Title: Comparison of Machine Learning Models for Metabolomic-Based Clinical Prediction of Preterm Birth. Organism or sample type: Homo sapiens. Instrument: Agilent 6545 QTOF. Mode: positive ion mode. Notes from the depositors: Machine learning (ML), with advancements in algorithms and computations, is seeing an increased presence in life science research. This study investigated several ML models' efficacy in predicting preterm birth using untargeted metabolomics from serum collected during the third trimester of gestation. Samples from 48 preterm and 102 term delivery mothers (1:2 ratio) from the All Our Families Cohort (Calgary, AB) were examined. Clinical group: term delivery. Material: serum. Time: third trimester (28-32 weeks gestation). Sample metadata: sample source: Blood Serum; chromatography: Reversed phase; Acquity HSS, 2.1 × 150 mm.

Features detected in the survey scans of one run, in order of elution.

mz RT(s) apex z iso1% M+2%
160.133 237 1.3e3 - - -
256.117 237 1.1e3 - - -
121.534 237 1.1e3 - - -
141.034 237 9.6e2 - - -
176.068 238 2.3e3 - - -
345.177 238 1.6e3 1 21 -
247.078 238 1.5e3 - - -
77.038 238 1.1e3 - - -
183.079 238 1.1e3 - - -
101.522 238 9.1e2 - - -
409.203 238 8.2e2 - - -
263.073 238 5.9e3 1 8 -
192.063 238 5.5e3 - - -
170.081 238 1.8e3 - - -
211.057 238 2.5e3 - - -
163.038 238 1.8e3 - - -
216.073 238 1.1e3 - - -
499.250 238 1.1e3 1 34 -
269.185 238 7.9e2 - - -
183.101 239 3.8e3 - - -
183.062 239 3.3e3 1 10 -
589.319 239 3.6e3 - - -
218.138 239 8.0e2 - - -
144.080 239 4.0e3 1 12 -
654.346 239 1.7e3 - - -
388.219 240 3.2e3 - - -
764.429 240 2.1e3 - - -
360.193 240 9.2e2 - - -
151.073 240 1.6e3 - - -
158.048 240 9.6e2 - - -
189.013 240 2.2e3 - - -
386.203 240 2.0e3 1 22 -
427.230 240 8.3e2 - - -
175.034 241 3.1e3 1 17 -
158.117 241 1.1e3 - - -
154.049 241 9.6e2 - - -
198.109 241 9.6e2 - - -
557.293 241 9.1e2 - - -
560.311 241 8.2e2 - - -
256.121 241 7.5e2 - - -
179.067 241 4.6e3 1 9 -
230.084 241 2.6e3 1 13 -
728.382 241 2.1e3 1 35 -
192.100 241 1.2e3 - - -
97.065 241 1.1e3 - - -
154.122 241 9.0e2 - - -
239.088 241 2.8e3 - - -
223.153 241 1.1e3 - - -
305.147 241 1.1e3 - - -
263.051 241 7.6e2 - - -
559.308 242 2.3e3 - - -
95.085 242 1.2e3 - - -
290.158 242 9.0e2 - - -
253.104 242 3.5e3 1 12 -
612.334 242 1.0e3 - - -
301.151 242 8.9e2 - - -
700.387 242 3.8e3 1 32 9
218.039 242 8.9e2 - - -
667.377 243 1.7e3 - - -
281.135 243 8.2e2 - - -
218.076 243 2.4e3 - - -
128.070 243 1.0e3 - - -
251.088 243 9.2e2 - - -
189.050 243 3.0e3 1 11 -
303.140 243 1.7e3 1 19 -
213.073 243 1.4e3 - - -
183.034 243 1.2e3 - - -
104.070 243 9.0e2 - - -
112.533 243 8.1e2 - - -
524.282 244 2.7e3 1 35 -
297.129 244 1.3e3 - - -
463.290 244 1.3e3 - - -
165.048 245 2.8e3 - - -
100.075 245 2.3e3 - - -
293.185 245 1.9e3 1 24 -
155.106 245 9.2e2 - - -
284.184 245 7.8e2 - - -
331.135 245 7.8e2 - - -
366.237 245 5.6e3 1 16 -
211.057 245 4.4e3 - - -
214.180 245 1.8e3 - - -
616.368 245 1.7e3 1 27 -
275.079 245 1.6e3 - - -
169.085 245 1.2e3 - - -
170.165 245 1.2e3 - - -
433.203 245 1.1e3 - - -
308.688 245 8.2e2 - - -
128.107 246 5.7e3 1 8 -
115.041 246 1.2e3 - - -
414.198 246 1.2e3 1 27 -
235.069 246 1.0e3 - - -
113.023 246 8.3e2 - - -
640.359 246 2.9e3 1 22 -
594.324 246 2.6e3 1 36 -
441.245 246 2.3e3 - - -
138.054 247 1.3e3 - - -
160.036 247 1.2e3 - - -
316.685 247 8.8e2 - - -
317.206 247 4.7e3 1 17 -
127.038 247 1.0e3 - - -
227.125 247 9.5e2 - - -
398.203 247 8.3e2 - - -
632.362 247 8.3e2 1 41 -
211.144 247 1.8e3 - - -
289.152 247 1.6e3 - - -
255.083 247 1.2e3 - - -
177.050 247 7.5e2 - - -
472.241 248 8.8e2 - - -
147.030 248 1.2e3 - - -
601.318 248 1.1e3 - - -
153.090 248 8.8e2 - - -
186.068 248 2.1e3 - - -
264.124 248 2.0e3 - - -
243.083 248 1.6e3 - - -
307.161 248 8.0e2 - - -
203.139 249 2.3e3 - - -
95.049 249 1.5e3 - - -
202.083 249 1.5e3 - - -
371.226 249 1.1e3 - - -
177.100 249 9.5e2 - - -
251.125 249 2.8e3 - - -
254.137 249 1.1e3 - - -
141.091 249 2.1e3 - - -
201.110 249 1.5e3 - - -
245.185 250 4.2e3 1 12 -
221.128 250 1.7e3 - - -
205.085 250 1.6e3 - - -
183.033 250 1.3e3 - - -
99.080 250 7.5e2 - - -
185.078 250 4.3e3 - - -
189.050 250 2.5e3 - - -
753.449 250 1.7e3 1 42 -
202.596 250 9.4e2 - - -
253.149 250 8.8e2 - - -
305.147 251 1.1e3 - - -
207.109 251 4.4e3 - - -
213.073 251 4.3e3 - - -
287.099 251 2.9e3 1 13 -
257.098 251 2.8e3 - - -
125.059 251 9.7e2 - - -
263.051 251 5.7e3 1 10 -
160.133 251 2.9e3 1 13 -
223.059 251 1.4e3 - - -
149.023 251 1.4e3 - - -
839.450 251 1.4e3 - - -
114.128 251 1.3e3 - - -
509.271 251 1.1e3 - - -
550.258 251 9.6e2 2 59 -
218.012 251 7.9e2 - - -
140.012 251 7.8e2 - - -
180.065 252 5.8e3 1 9 -
626.350 252 4.6e3 1 29 8
333.149 252 3.2e3 1 17 -
202.047 252 3.0e3 1 12 -
224.029 252 1.9e3 - - -
372.497 252 9.4e2 3 58 -
155.012 252 9.9e2 - - -
218.063 252 8.8e2 - - -
227.150 252 1.5e3 - - -
197.115 253 2.5e3 1 11 -
291.166 253 2.1e3 1 15 -
345.178 253 1.7e3 1 22 -
117.090 253 8.1e2 - - -
193.143 253 3.1e3 1 10 -
278.098 253 1.5e3 - - -
407.187 253 5.5e3 1 16 -
364.221 253 1.3e3 2 46 -
622.762 254 1.9e3 - - -
123.080 254 1.2e3 - - -
610.319 254 9.4e2 1 38 -
116.550 254 8.8e2 - - -
742.397 254 8.2e2 1 45 -
614.780 254 5.3e3 2 55 -
415.511 254 5.0e3 3 61 -
811.455 254 4.5e3 1 34 -
311.885 254 2.5e3 2 27 -
402.862 254 2.0e3 3 66 -
312.136 254 1.5e3 - - -
778.445 254 1.2e3 - - -
362.240 254 1.0e3 - - -
714.401 254 8.4e2 - - -
306.168 254 8.0e2 - - -
235.094 254 2.8e3 - - -
287.145 254 1.8e3 - - -
625.770 254 1.3e3 2 68 -
797.439 254 8.3e2 1 42 -
252.122 254 8.2e2 - - -
538.299 254 7.5e2 - - -
670.376 255 3.0e3 1 32 9
353.490 255 2.6e3 3 54 -
723.402 255 1.3e3 1 40 -
513.302 255 1.1e3 - - -
623.263 255 1.1e3 2 38 -
294.085 255 9.0e2 - - -
529.730 255 7.8e2 2 70 -
659.360 255 7.7e2 - - -
853.464 255 7.6e2 1 46 -
521.749 255 2.1e3 2 51 -
950.518 255 1.3e3 1 56 -
477.229 255 1.2e3 - - -
